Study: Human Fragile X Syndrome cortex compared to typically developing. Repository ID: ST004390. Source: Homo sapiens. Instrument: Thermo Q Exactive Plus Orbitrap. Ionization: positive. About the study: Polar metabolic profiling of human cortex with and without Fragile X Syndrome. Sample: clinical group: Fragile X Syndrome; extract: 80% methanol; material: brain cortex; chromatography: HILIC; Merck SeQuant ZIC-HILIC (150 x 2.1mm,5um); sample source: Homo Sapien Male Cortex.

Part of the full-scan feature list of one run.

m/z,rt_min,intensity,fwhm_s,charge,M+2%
350.155,10.35,4.3e6,17,1,3
631.170,10.35,1.6e6,23,1,-
305.098,10.38,1.6e7,20,1,-
366.150,10.38,5.0e6,17,1,3
84.045,10.38,1.1e6,16,-,-
119.086,10.38,7.7e5,161,-,-
287.087,10.38,6.7e5,23,-,-
118.086,10.43,4.7e6,27,-,-
277.103,10.45,2.5e6,26,1,-
262.092,10.55,1.2e6,20,1,-
132.077,10.57,2.3e7,6,1,-
147.076,10.57,2.1e6,6,-,-
258.110,10.57,7.8e5,6,-,-
203.150,10.60,4.7e6,20,1,-
118.086,10.64,5.8e6,13,-,-
74.097,10.69,4.2e6,59,-,-
118.087,10.81,6.0e6,28,-,-
613.159,10.81,1.8e6,20,1,12
307.083,10.84,9.3e5,19,2,-
444.032,11.08,8.5e5,22,1,-
988.644,11.20,7.5e5,23,-,-
988.703,11.25,8.9e5,20,-,-
933.775,11.25,7.3e5,22,-,-
988.762,11.25,7.0e5,18,-,-
933.608,11.25,6.9e5,19,3,-
933.664,11.28,1.0e6,20,-,-
988.585,11.28,7.9e5,25,1,-
988.526,11.33,9.7e5,18,-,-
933.887,11.33,9.1e5,19,-,-
988.467,11.33,7.2e5,19,-,-
189.160,11.35,1.6e6,20,1,-
933.720,11.37,8.8e5,25,1,-
116.071,11.50,1.6e6,23,1,-
218.150,11.52,9.9e5,22,-,-
133.097,11.54,1.4e6,20,-,-
670.688,11.57,7.5e5,13,-,-
712.637,11.57,7.0e5,15,-,-
670.718,11.59,8.3e5,9,-,-
691.073,11.59,6.5e5,7,-,-
670.865,11.59,6.5e5,13,-,-
691.011,11.64,6.7e5,12,-,-
712.762,11.67,6.1e5,10,-,-
691.103,11.69,7.7e5,9,-,-
144.102,11.74,3.6e6,9,-,-
144.102,11.86,4.6e6,17,1,-
161.128,11.88,7.4e6,25,1,-
118.087,12.10,5.6e6,20,-,-
215.154,12.10,6.4e5,7,-,-
118.086,12.35,6.0e6,13,-,-
147.113,12.37,5.8e6,7,-,-
147.113,12.52,1.7e7,9,-,-
232.165,12.54,1.3e7,22,1,1
214.155,12.56,6.5e5,22,1,-
84.081,12.59,6.0e6,12,-,-
246.181,12.59,3.0e6,22,1,-
129.102,12.59,1.1e6,25,-,-
118.086,12.61,6.5e6,16,-,-
147.113,12.64,2.0e7,7,1,-
322.077,12.64,4.0e6,17,1,3
344.059,12.64,1.1e6,20,1,-
191.103,12.64,6.2e5,20,-,-
130.086,12.66,1.3e7,23,1,-
123.055,12.76,2.3e6,186,-,-
175.119,12.85,7.0e6,6,-,-
137.071,13.00,2.4e6,36,-,-
113.108,13.07,2.5e6,259,-,-
130.098,13.22,1.1e6,28,-,-
175.119,13.24,7.6e7,19,1,-
176.116,13.24,1.2e6,26,1,-
219.109,13.24,1.0e6,22,1,-
116.071,13.24,8.6e5,44,-,-
197.101,13.24,7.6e5,23,1,-
386.206,13.24,7.5e5,22,1,-
118.086,13.27,7.4e6,39,-,-
74.097,13.27,5.4e6,125,-,-
158.092,13.27,1.2e6,28,1,-
260.172,13.31,2.1e6,26,1,-
122.076,13.34,1.6e6,26,-,-
118.086,13.43,7.2e6,17,-,-
157.079,13.43,2.0e6,17,-,-
118.086,13.73,7.3e6,12,-,-
104.107,13.73,1.5e6,6,-,-
215.154,13.73,8.7e5,6,-,-
189.135,13.73,7.5e5,22,1,-
113.108,13.77,2.6e6,16,-,-
88.076,13.80,3.8e6,228,-,-
119.086,14.07,8.0e5,178,-,-
88.076,14.09,3.9e6,13,-,-
119.086,14.16,7.1e5,9,-,-
88.076,14.24,3.8e6,9,-,-
118.086,14.29,7.3e6,58,-,-
74.097,14.29,5.1e6,32,-,-
113.108,14.29,2.6e6,45,-,-
74.097,14.58,4.8e6,25,-,-
185.111,14.80,7.8e5,9,-,-
74.097,14.85,4.7e6,26,-,-
119.086,14.99,8.0e5,12,-,-
119.086,15.07,7.8e5,15,-,-
113.108,15.28,2.5e6,63,-,-
88.076,15.31,3.9e6,37,-,-
119.086,15.33,8.2e5,16,-,-
88.076,15.58,4.0e6,22,-,-
74.097,15.63,4.7e6,25,-,-
171.149,15.75,4.1e6,459,-,-
123.055,15.80,2.2e6,69,-,-
119.086,15.92,9.0e5,38,-,-
132.077,16.04,1.6e6,7,-,-
74.097,16.11,4.9e6,22,-,-
171.149,16.14,4.0e6,16,-,-
88.076,16.16,4.2e6,44,-,-
123.055,16.16,2.3e6,16,-,-
132.077,16.24,2.2e6,9,-,-
74.097,16.28,4.8e6,12,-,-
123.055,16.45,2.3e6,18,-,-
